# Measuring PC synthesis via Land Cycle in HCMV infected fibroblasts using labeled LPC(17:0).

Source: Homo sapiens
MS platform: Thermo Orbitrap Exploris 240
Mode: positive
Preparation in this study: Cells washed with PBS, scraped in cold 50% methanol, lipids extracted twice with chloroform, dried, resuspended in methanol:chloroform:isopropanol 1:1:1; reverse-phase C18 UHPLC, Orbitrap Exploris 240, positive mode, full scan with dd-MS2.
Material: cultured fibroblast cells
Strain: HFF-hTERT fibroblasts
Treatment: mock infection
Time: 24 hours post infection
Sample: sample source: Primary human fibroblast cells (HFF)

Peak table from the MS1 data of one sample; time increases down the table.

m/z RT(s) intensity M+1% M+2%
703.403 1169 5.1e4 - -
906.759 1169 4.9e4 - -
359.205 1177 2.6e5 - -
485.388 1183 5.1e4 - -
722.527 1185 4.9e4 - -
878.816 1189 7.6e4 - -
713.648 1190 8.0e4 - -
258.270 1191 9.1e4 - -
907.258 1195 5.0e4 - -
962.908 1195 4.8e4 - -
349.295 1196 7.2e4 - -
904.832 1200 5.9e4 - -
357.318 1202 9.3e4 - -
587.456 1214 6.6e4 - -
988.923 1215 5.0e4 - -
512.337 1217 4.8e4 - -
503.414 1222 7.0e4 - -
750.558 1225 1.3e5 - -
908.774 1225 5.0e4 - -
647.298 1229 4.9e4 - -
484.384 1230 1.5e5 - -
660.489 1230 1.4e5 - -
285.154 1230 5.8e4 - -
414.269 1232 2.6e5 - -
904.832 1234 6.5e4 - -
548.358 1235 7.8e4 - -
436.233 1236 5.1e4 - -
258.270 1256 8.3e4 - -
878.817 1264 6.5e4 - -
904.832 1266 7.2e4 - -
451.361 1267 8.6e4 - -
275.277 1268 4.8e4 - -
464.373 1269 1.1e5 - -
766.580 1269 6.1e4 - -
879.819 1270 5.0e4 - -
559.493 1270 4.9e4 - -
905.835 1271 5.1e4 - -
944.863 1273 5.2e4 - -
904.831 1275 6.1e4 - -
626.233 1275 4.9e4 - -
